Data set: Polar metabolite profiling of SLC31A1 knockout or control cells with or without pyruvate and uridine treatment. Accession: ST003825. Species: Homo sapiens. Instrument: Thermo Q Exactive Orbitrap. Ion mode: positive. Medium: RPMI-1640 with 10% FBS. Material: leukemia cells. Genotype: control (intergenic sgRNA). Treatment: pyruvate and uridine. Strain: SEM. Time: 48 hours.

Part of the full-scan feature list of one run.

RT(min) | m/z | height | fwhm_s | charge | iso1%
6.12 | 250.109 | 1.0e5 | 16 | - | -
6.12 | 103.052 | 8.5e4 | 38 | - | -
6.12 | 118.065 | 5.9e4 | 35 | - | -
6.12 | 402.095 | 4.8e4 | 89 | - | -
6.12 | 498.026 | 4.6e4 | 31 | - | -
6.12 | 302.067 | 3.2e4 | 19 | - | -
6.12 | 681.476 | 2.7e4 | 25 | - | -
6.15 | 197.044 | 4.0e4 | 53 | - | -
6.15 | 147.055 | 3.8e4 | 50 | - | -
6.15 | 264.107 | 2.8e4 | 13 | - | -
6.17 | 286.139 | 1.3e5 | 65 | - | -
6.17 | 185.165 | 1.1e5 | 32 | - | -
6.17 | 433.329 | 6.1e4 | 179 | - | -
6.17 | 155.075 | 5.5e4 | 21 | - | -
6.17 | 162.009 | 3.9e4 | 13 | - | -
6.17 | 237.196 | 3.9e4 | 16 | - | -
6.17 | 169.973 | 3.5e4 | 10 | - | -
6.17 | 203.175 | 3.4e4 | 44 | - | -
6.20 | 104.053 | 1.6e5 | 25 | - | -
6.20 | 102.028 | 5.6e4 | 18 | - | -
6.20 | 107.065 | 3.7e4 | 16 | - | -
6.20 | 166.050 | 3.4e4 | 16 | - | -
6.22 | 137.045 | 1.1e5 | 27 | - | -
6.22 | 215.074 | 9.2e4 | 53 | - | -
6.22 | 227.212 | 4.6e4 | 62 | - | -
6.22 | 142.069 | 4.0e4 | 22 | - | -
6.22 | 295.210 | 3.9e4 | 30 | - | -
6.22 | 157.097 | 3.6e4 | 24 | - | -
6.22 | 169.097 | 2.7e4 | 12 | - | -
6.25 | 102.082 | 6.2e4 | 30 | - | -
6.25 | 557.991 | 3.0e4 | 16 | - | -
6.27 | 413.993 | 8.0e4 | 33 | - | -
6.27 | 236.113 | 3.1e4 | 15 | - | -
6.27 | 178.035 | 2.9e4 | 13 | - | -
6.30 | 577.004 | 3.2e4 | 27 | - | -
6.30 | 172.108 | 3.1e4 | 7 | - | -
6.30 | 142.097 | 3.0e4 | 24 | - | -
6.32 | 102.058 | 1.2e5 | 21 | - | -
6.32 | 869.936 | 6.9e4 | 36 | - | -
6.32 | 270.103 | 4.2e4 | 9 | - | -
6.32 | 99.055 | 3.1e4 | 28 | - | -
6.32 | 102.060 | 3.0e4 | 21 | - | -
6.32 | 108.044 | 3.0e4 | 13 | - | -
6.32 | 193.159 | 2.9e4 | 27 | - | -
6.35 | 182.067 | 1.5e5 | 18 | - | -
6.35 | 178.050 | 4.8e4 | 117 | - | -
6.35 | 192.138 | 4.1e4 | 30 | - | -
6.35 | 240.142 | 3.6e4 | 36 | - | -
6.37 | 89.997 | 8.3e4 | 15 | - | -
6.37 | 813.970 | 6.0e4 | 25 | - | -
6.37 | 413.976 | 4.8e4 | 21 | - | -
6.37 | 413.982 | 4.5e4 | 16 | - | -
6.37 | 218.175 | 2.8e4 | 13 | - | -
6.42 | 146.045 | 1.0e5 | 30 | - | -
6.42 | 160.097 | 4.7e4 | 39 | - | -
6.42 | 373.279 | 4.2e4 | 22 | - | -
6.42 | 367.003 | 3.2e4 | 21 | - | -
6.42 | 398.975 | 3.0e4 | 10 | - | -
6.42 | 217.107 | 3.0e4 | 19 | - | -
6.42 | 569.170 | 3.0e4 | 13 | - | -
6.42 | 167.089 | 2.9e4 | 28 | - | -
6.45 | 351.009 | 2.7e5 | 36 | - | -
6.45 | 120.080 | 7.6e4 | 25 | - | -
6.45 | 118.123 | 5.3e4 | 36 | - | -
6.47 | 178.123 | 2.4e5 | 30 | 1 | 14
6.47 | 250.987 | 3.4e4 | 28 | - | -
6.47 | 150.027 | 3.3e4 | 39 | - | -
6.47 | 282.119 | 3.1e4 | 19 | - | -
6.49 | 162.112 | 8.6e4 | 25 | - | -
6.49 | 345.086 | 5.7e4 | 59 | - | -
6.49 | 332.096 | 2.8e4 | 12 | - | -
6.52 | 168.011 | 1.8e5 | 55 | - | -
6.52 | 188.128 | 1.4e5 | 27 | - | -
6.52 | 152.057 | 9.8e4 | 21 | - | -
6.52 | 90.547 | 5.2e4 | 27 | - | -
6.52 | 335.014 | 3.5e4 | 25 | - | -
6.52 | 561.071 | 3.1e4 | 27 | - | -
6.54 | 247.128 | 1.1e5 | 18 | - | -
6.54 | 315.173 | 3.4e4 | 18 | - | -
6.54 | 386.118 | 3.4e4 | 12 | - | -
6.54 | 201.051 | 2.9e4 | 18 | - | -
6.57 | 90.091 | 2.6e5 | 13 | - | -
6.57 | 102.128 | 1.8e5 | 30 | - | -
6.57 | 204.134 | 2.8e4 | 16 | - | -
6.59 | 380.089 | 1.3e5 | 98 | - | -
6.59 | 286.104 | 5.9e4 | 16 | - | -
6.59 | 493.119 | 4.7e4 | 71 | - | -
6.59 | 236.149 | 4.0e4 | 22 | - | -
6.59 | 818.924 | 3.8e4 | 37 | - | -
6.59 | 198.149 | 3.4e4 | 9 | - | -
6.59 | 237.169 | 3.2e4 | 31 | - | -
6.62 | 173.165 | 4.8e4 | 16 | - | -
6.62 | 305.133 | 3.0e4 | 31 | - | -
6.64 | 816.926 | 3.2e5 | 104 | - | -
6.64 | 161.165 | 2.7e5 | 22 | - | -
6.64 | 459.974 | 7.6e4 | 53 | - | -
6.64 | 213.106 | 5.2e4 | 19 | - | -
6.64 | 462.361 | 5.1e4 | 27 | - | -
6.64 | 274.092 | 3.6e4 | 47 | - | -
6.64 | 236.113 | 3.4e4 | 15 | - | -
